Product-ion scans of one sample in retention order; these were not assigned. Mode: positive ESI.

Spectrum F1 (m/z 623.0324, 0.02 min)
289.9420 6
331.9526 9
351.9602 7
353.9576 4
393.9706 18
395.9681 4
413.9770 12
415.9722 12
455.9875 17
457.9814 5
475.9940 19
477.9895 30
478.9904 5
540.0065 87
541.0081 10
558.0170 29
559.0187 4
623.0318 100

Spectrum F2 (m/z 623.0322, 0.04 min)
289.9445 6
290.9280 5
291.9362 4
331.9546 11
351.9589 7
373.9631 4
393.9703 19
413.9756 13
415.9720 12
455.9858 18
457.9804 6
475.9939 21
477.9893 36
540.0057 98
541.0071 13
558.0171 31
559.0188 4
623.0316 100

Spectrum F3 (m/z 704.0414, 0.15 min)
519.9926 5
581.9131 4
602.0164 15
603.0299 4
608.0002 4
622.0260 5
644.0158 100
645.0114 16
685.9598 4
685.9959 7

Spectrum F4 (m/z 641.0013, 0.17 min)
456.0020 20
582.0212 15
602.0188 100
603.0164 44

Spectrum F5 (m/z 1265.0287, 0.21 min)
622.0253 10
644.0121 100
645.0255 14
867.1996 4

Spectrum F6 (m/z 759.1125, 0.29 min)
121.0649 30
122.0687 2
138.0897 12
477.9849 3
540.0056 4
602.0320 2
622.0303 100
623.0298 14
624.0223 2
695.9641 3

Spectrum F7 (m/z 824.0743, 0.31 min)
203.0516 100
204.0539 4
205.0667 3
450.9755 3
479.5578 3
622.0312 15
644.0115 30
644.9855 3
738.9499 3

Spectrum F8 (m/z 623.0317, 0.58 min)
289.9440 6
291.9393 4
331.9542 9
351.9608 7
353.9534 5
393.9701 20
395.9660 4
413.9770 12
415.9741 11
455.9873 19
457.9838 7
475.9944 17
477.9900 36
540.0057 93
541.0098 12
558.0172 29
559.0201 5
623.0320 100

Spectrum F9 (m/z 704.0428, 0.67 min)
602.0132 13
622.0072 6
640.9906 5
644.0149 100
645.0156 13
646.0071 6
685.9728 7

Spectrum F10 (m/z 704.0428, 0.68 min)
602.0260 16
622.0306 5
644.0120 100
645.0127 8

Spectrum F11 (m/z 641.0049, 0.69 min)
328.4871 23
416.2083 17
602.0224 100
603.0316 22

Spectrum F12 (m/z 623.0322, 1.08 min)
289.9431 6
331.9535 10
351.9586 8
353.9553 4
373.9656 4
393.9693 17
413.9760 12
415.9720 12
455.9879 18
457.9844 6
475.9932 19
477.9895 34
478.9919 4
540.0068 91
541.0093 10
558.0162 31
559.0200 4
623.0328 100

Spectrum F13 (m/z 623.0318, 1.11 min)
287.9486 4
289.9438 6
331.9539 11
351.9613 7
353.9555 4
393.9698 19
413.9756 14
415.9715 11
455.9882 19
457.9828 5
475.9944 21
477.9895 38
478.9878 5
540.0063 95
541.0098 11
558.0174 33
623.0317 100

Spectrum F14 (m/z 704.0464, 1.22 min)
359.0180 4
567.2788 3
582.0109 5
602.0227 9
641.0038 3
644.0123 100
645.0137 10
685.9747 3

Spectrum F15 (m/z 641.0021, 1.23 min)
576.8370 14
582.0140 17
601.9509 13
602.0199 100
603.0273 28
638.0097 13

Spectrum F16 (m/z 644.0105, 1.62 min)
330.0110 7
366.9836 5
562.0140 5
582.0295 9
602.0179 28
603.0197 5
644.0111 100

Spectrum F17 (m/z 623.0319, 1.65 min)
269.9370 4
287.9463 4
289.9434 6
331.9550 10
351.9598 8
353.9544 4
393.9701 20
413.9770 12
415.9736 13
455.9864 20
457.9836 5
475.9956 20
477.9901 36
540.0065 99
541.0090 13
558.0171 30
623.0312 100

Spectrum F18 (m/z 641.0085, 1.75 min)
453.9992 12
582.0289 13
602.0242 100
641.0043 11

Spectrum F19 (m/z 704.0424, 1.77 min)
539.9988 5
602.0123 17
622.0329 7
644.0118 100
645.0321 5
685.9833 8

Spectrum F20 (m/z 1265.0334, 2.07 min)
622.0319 19
623.0328 5
644.0098 100
645.0136 19
789.9976 5

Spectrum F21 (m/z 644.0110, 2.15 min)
381.1858 5
391.9562 6
602.0273 24
603.0198 7
644.0104 100

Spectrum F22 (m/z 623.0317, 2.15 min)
269.9377 4
289.9419 5
331.9546 9
351.9607 8
393.9708 19
413.9767 12
415.9714 12
455.9860 17
457.9819 5
475.9936 19
477.9893 38
478.9914 4
540.0063 100
541.0098 11
558.0178 32
559.0189 4
623.0314 100

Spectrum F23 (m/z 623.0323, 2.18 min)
287.9487 4
289.9420 5
329.9581 4
331.9536 9
351.9609 7
373.9659 4
393.9696 19
395.9657 4
413.9771 12
415.9725 11
455.9874 16
457.9810 5
475.9931 20
477.9890 35
540.0058 92
541.0103 11
558.0160 31
623.0314 100

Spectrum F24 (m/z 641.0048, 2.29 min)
524.8242 21
561.7828 20
582.0126 25
602.0342 100
603.0209 43
637.9697 28
641.0084 34

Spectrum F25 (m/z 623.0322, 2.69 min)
287.9491 4
289.9438 6
291.9393 4
331.9542 8
351.9601 8
393.9709 19
395.9647 4
413.9760 12
415.9719 11
455.9874 15
457.9835 5
475.9936 19
477.9886 35
540.0053 89
541.0074 12
558.0161 29
623.0318 100

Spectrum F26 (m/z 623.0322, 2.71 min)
289.9423 5
291.9385 4
331.9542 9
351.9610 7
353.9549 4
393.9705 19
413.9781 12
415.9731 13
455.9878 17
457.9814 6
475.9941 22
477.9890 41
540.0060 99
541.0089 13
558.0157 32
559.0195 4
623.0321 100

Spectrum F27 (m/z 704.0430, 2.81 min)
125.0730 5
223.0242 5
358.0959 6
378.8621 6
476.8383 5
602.0341 8
622.0297 12
644.0152 100
645.0101 6
645.0483 11

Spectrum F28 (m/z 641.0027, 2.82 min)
239.2352 12
369.2311 10
563.0001 11
602.0190 100
603.0283 23
641.0000 19

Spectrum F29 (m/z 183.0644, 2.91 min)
95.0526 4
96.9658 6
97.9692 48
98.9701 5
111.0659 4
111.9654 5
113.9633 57
114.9645 9
118.9451 7
131.9751 100
132.9613 6
133.9627 5
136.9540 9
140.0464 10
149.9825 6
153.9661 4
155.9745 4
159.9657 10

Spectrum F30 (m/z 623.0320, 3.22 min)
289.9454 6
291.9387 4
331.9546 10
351.9610 7
373.9632 4
393.9726 19
395.9684 4
413.9768 12
415.9731 11
455.9875 19
457.9854 5
475.9946 18
477.9904 33
540.0067 87
541.0091 11
558.0171 29
559.0198 4
623.0334 100

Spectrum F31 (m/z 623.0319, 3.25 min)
289.9451 6
331.9537 10
351.9606 7
353.9564 4
393.9707 18
413.9771 14
415.9728 10
455.9872 17
457.9840 6
475.9933 22
477.9901 34
478.9881 4
540.0068 93
541.0109 11
558.0176 29
559.0211 4
623.0321 100

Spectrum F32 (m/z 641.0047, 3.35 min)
100.9563 11
415.2123 12
539.9974 10
602.0210 100
603.0175 22
622.0399 13
637.9767 9

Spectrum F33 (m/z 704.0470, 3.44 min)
500.1905 5
563.5848 6
582.0064 7
602.0179 9
622.0372 16
622.9127 5
644.0094 100
645.0096 15
675.1487 5

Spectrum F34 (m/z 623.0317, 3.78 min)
269.9367 4
289.9424 5
331.9536 9
351.9596 7
393.9713 19
413.9775 13
415.9724 11
455.9873 17
457.9841 5
475.9939 18
477.9901 35
540.0064 94
541.0114 11
558.0175 27
559.0219 4
623.0328 100

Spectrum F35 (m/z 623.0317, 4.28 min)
287.9492 5
289.9418 8
331.9528 10
351.9590 9
353.9560 5
373.9622 4
393.9697 21
413.9767 13
415.9717 15
455.9867 20
457.9826 6
475.9925 20
477.9896 39
540.0053 100
541.0078 12
558.0158 34
559.0203 5
623.0316 97

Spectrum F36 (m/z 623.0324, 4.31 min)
289.9435 7
331.9536 10
351.9611 8
353.9553 5
373.9642 4
393.9710 21
395.9683 4
413.9770 15
415.9718 12
455.9870 22
457.9824 6
475.9940 22
477.9894 41
478.9910 4
540.0057 99
541.0090 13
558.0169 37
623.0327 100

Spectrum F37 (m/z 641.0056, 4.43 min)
272.9676 17
330.9412 25
475.1302 15
485.9990 16
540.0002 18
602.0242 100
603.0167 21
622.0214 27
622.1384 15

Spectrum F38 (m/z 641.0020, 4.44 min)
518.0032 15
576.9227 12
583.0629 12
602.0213 100
603.0264 14
637.9852 14
641.0093 15

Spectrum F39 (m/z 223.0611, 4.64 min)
97.9702 28
131.9721 42
132.9609 29
135.9696 19
147.9736 22
153.0737 18
155.9834 20
190.9997 21
198.9563 22
207.0310 100
208.0331 24
209.0113 40

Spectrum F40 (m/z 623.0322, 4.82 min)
287.9471 4
289.9435 8
331.9533 13
333.9507 5
351.9597 9
353.9555 5
393.9709 23
413.9764 14
415.9725 14
455.9861 20
457.9849 5
475.9933 22
477.9904 36
540.0063 100
541.0083 11
558.0165 34
559.0172 4
623.0323 97

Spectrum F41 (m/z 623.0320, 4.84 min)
287.9484 4
289.9445 7
331.9540 12
351.9584 8
353.9539 5
373.9648 5
393.9707 21
413.9777 14
415.9732 13
455.9875 18
457.9832 6
475.9942 23
477.9897 34
478.9871 4
540.0065 100
541.0084 11
558.0173 32
623.0317 90

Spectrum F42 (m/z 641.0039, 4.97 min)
505.2477 30
540.0045 39
602.0174 100
618.1673 26
640.9960 50

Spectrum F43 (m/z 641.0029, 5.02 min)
174.0701 52
177.1053 47
187.0062 48
248.0886 40
249.1069 40
276.2056 44
357.2988 84
358.2805 50
359.2773 46
411.1995 100
415.2767 51
447.1594 42
529.2588 39
602.0174 77
604.0189 43
622.0328 48

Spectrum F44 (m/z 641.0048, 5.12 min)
133.9692 12
244.9431 13
455.9955 18
602.0234 100
623.0304 12
641.0095 16

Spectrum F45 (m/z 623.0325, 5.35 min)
289.9431 8
329.9587 4
331.9546 10
351.9600 9
353.9561 5
373.9641 5
393.9694 20
413.9762 12
415.9723 12
455.9868 20
457.9823 5
475.9937 19
477.9889 36
478.9916 5
540.0058 99
541.0067 12
558.0167 31
623.0322 100

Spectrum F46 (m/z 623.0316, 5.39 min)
287.9495 4
289.9445 7
290.9249 4
329.9586 4
331.9543 10
351.9603 8
353.9565 4
393.9715 19
413.9776 14
415.9736 11
455.9879 19
457.9847 6
475.9946 20
477.9889 39
540.0064 96
541.0078 12
558.0161 30
623.0332 100

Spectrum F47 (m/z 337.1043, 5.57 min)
137.0969 3
143.0900 5
181.0226 4
215.1793 7
226.8951 5
241.2013 5
265.2014 3
321.2536 13
335.2138 4
337.1046 100

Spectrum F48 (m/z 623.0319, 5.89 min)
125.9917 5
289.9436 7
290.9252 5
331.9522 12
351.9608 8
353.9556 5
393.9702 23
413.9742 14
415.9724 17
455.9877 19
457.9836 7
475.9932 24
477.9894 41
478.9850 5
540.0052 100
541.0108 10
558.0175 34
623.0313 98

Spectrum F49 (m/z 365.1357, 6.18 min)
147.0821 4
243.1007 12
365.1340 100

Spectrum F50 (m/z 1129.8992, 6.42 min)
149.1326 2
163.1487 2
169.1219 2
177.1634 3
191.1787 2
195.1371 3
209.1526 3
223.1692 3
245.2255 3
249.1851 2
263.2000 3
323.2729 5
341.2838 14
342.2872 4
359.2942 100
360.2972 27
361.3008 4

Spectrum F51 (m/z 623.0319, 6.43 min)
269.9394 4
287.9478 4
289.9428 5
290.9284 4
331.9534 10
351.9605 6
393.9694 19
413.9770 13
415.9736 14
455.9875 17
457.9823 5
475.9928 20
477.9898 34
478.9878 5
540.0059 94
541.0079 11
558.0170 31
623.0322 100

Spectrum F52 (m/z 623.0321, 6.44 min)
287.9479 4
289.9432 7
331.9532 14
351.9615 9
353.9548 4
393.9707 23
395.9682 5
413.9773 16
415.9720 16
455.9883 19
457.9842 6
475.9936 24
477.9909 39
478.9896 5
540.0059 100
541.0089 11
558.0178 33
623.0317 99

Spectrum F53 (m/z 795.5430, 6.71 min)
133.0892 3
134.0894 2
172.1045 2
179.1274 2
252.9999 2
269.1980 2
473.0147 2
710.9340 2
711.9320 5
727.9316 2
728.9492 2
729.9313 6
731.9297 2
749.9530 3
795.5425 100

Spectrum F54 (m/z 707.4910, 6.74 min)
164.9240 1
177.1120 1
178.1153 1
184.0746 2
504.3216 1
533.5760 1
643.9877 1
644.0199 1
645.0085 1
707.4922 100

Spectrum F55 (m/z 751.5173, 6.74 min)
133.0821 1
177.1107 2
184.0703 2
284.1766 2
358.1890 1
386.1692 1
437.2094 1
450.7530 1
520.0048 2
527.2791 1
539.9832 1
602.0104 1
711.9263 2
748.5533 1
751.5163 100

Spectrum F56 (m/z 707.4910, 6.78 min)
126.0684 4
132.9385 4
152.0260 4
177.1131 9
184.0752 7
189.0090 4
225.1441 4
529.4604 4
530.1358 4
622.0311 4
644.0152 6
645.0148 4
707.4885 100

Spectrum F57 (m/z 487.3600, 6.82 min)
263.0468 5
264.0522 1
305.1526 1
319.1092 8
320.1122 2
375.1710 11
376.1739 2
431.2343 1
487.3599 100

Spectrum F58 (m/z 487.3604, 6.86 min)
221.9134 2
263.0467 6
264.2668 3
274.8389 3
306.9435 2
319.1100 14
320.1095 3
375.1745 6
376.1774 3
392.8406 2
431.2281 3
487.3614 100

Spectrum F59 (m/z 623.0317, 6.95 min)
287.9469 5
289.9439 7
331.9528 13
351.9612 8
353.9534 4
373.9673 4
393.9720 21
413.9769 15
415.9727 14
455.9880 19
457.9819 7
475.9943 25
477.9902 36
478.9873 5
540.0060 100
541.0097 11
558.0167 32
623.0324 93

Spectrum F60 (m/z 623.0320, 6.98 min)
289.9427 5
329.9575 5
331.9531 10
351.9595 8
353.9560 5
393.9709 20
413.9762 14
415.9723 13
455.9868 21
457.9834 7
475.9942 22
477.9904 38
478.9890 5
540.0062 100
541.0095 12
558.0157 37
559.0177 5
623.0319 96

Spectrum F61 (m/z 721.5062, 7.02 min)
159.9687 1
177.1127 2
184.0719 2
265.1738 2
288.9827 1
412.3621 1
525.2972 1
695.9714 2
721.5062 100

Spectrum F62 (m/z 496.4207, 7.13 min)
133.0854 100
134.0880 11
144.9597 7
151.0996 10
167.0731 12
177.1109 27
184.0735 7
195.1196 12
207.0144 6
221.1391 8
239.1470 22
283.1740 24
284.1804 5
305.0901 5
375.3036 6

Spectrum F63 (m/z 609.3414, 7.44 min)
215.1570 3
252.0062 3
283.2587 3
327.1550 12
329.1777 9
330.1822 6
347.1908 19
347.3810 3
365.1693 3
365.2018 4
607.3403 5
609.3386 100

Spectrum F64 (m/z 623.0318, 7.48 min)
269.9353 5
287.9478 5
289.9426 6
329.9564 4
331.9531 13
351.9602 8
393.9708 23
413.9763 16
415.9706 14
455.9883 19
457.9830 6
475.9939 24
477.9901 41
540.0063 99
541.0092 11
558.0156 33
559.0181 4
623.0319 100

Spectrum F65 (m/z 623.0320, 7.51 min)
287.9473 5
289.9442 8
291.9377 6
331.9538 13
351.9592 10
353.9543 6
373.9630 6
393.9725 21
413.9776 17
415.9734 14
455.9867 20
457.9839 6
475.9930 25
477.9894 39
540.0067 100
541.0084 13
558.0171 33
623.0324 99

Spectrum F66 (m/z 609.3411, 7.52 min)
365.1983 4
373.2013 5
398.9812 4
609.3394 100

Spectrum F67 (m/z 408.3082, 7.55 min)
95.0307 7
108.0411 6
136.0734 8
150.0895 10
164.1032 19
178.1198 41
179.1279 15
184.0717 6
192.1370 26
206.1519 24
221.1675 9
222.1796 7
248.1613 10
250.1763 100
251.1785 14
266.1732 34
267.1709 15
339.2118 7

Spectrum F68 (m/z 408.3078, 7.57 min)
108.0419 15
109.1024 8
136.0716 15
137.0815 5
150.0884 19
164.1027 27
169.0362 6
178.1193 24
192.1372 19
206.1507 29
221.1786 6
248.1609 7
250.1785 100
251.1808 6
259.0251 5
266.1750 43
267.1770 7
339.2180 10

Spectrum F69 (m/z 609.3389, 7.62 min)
225.0399 1
229.0229 1
244.1360 2
262.1424 1
279.1680 1
286.1769 1
290.1334 1
373.2030 1
397.2785 2
448.2874 1
557.3654 2
607.4162 2
609.3386 100

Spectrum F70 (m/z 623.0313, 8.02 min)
287.9470 4
289.9436 6
290.9276 5
331.9530 14
351.9614 8
393.9698 22
413.9778 12
415.9730 14
455.9886 22
457.9840 6
475.9936 22
477.9898 41
478.9896 5
540.0068 97
541.0090 12
558.0167 33
559.0201 5
623.0334 100

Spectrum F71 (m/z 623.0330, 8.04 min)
269.9364 5
287.9474 6
289.9447 9
331.9522 12
351.9589 8
393.9708 21
413.9771 14
415.9725 13
455.9888 19
457.9825 6
475.9934 21
477.9897 38
478.9879 5
540.0073 100
541.0112 12
558.0168 29
559.0209 5
623.0325 95

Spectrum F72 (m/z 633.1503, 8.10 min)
223.0682 13
224.0596 7
225.0481 11
226.0743 5
285.0076 9
287.0040 5
299.0620 8
300.0602 6
301.0637 6
355.0682 14
356.0673 8
357.0724 17
358.0623 9
359.0552 6
360.0308 5
361.0372 6
373.0691 4
633.1472 100

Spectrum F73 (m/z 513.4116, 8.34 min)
208.0592 3
256.2638 8
283.2658 7
297.1692 3
360.0784 3
511.3020 7
513.4131 100

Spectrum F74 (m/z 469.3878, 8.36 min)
135.1205 6
163.1486 7
321.1352 5
469.3851 100

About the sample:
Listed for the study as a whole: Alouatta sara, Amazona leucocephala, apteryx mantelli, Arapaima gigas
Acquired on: maXis
Run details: method: Kinetex Polar C18, qTOF maXis, positive mode; extract: methanol, 6x diluted
Dataset: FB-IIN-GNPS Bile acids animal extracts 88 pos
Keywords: bile acids, animal extract
Repository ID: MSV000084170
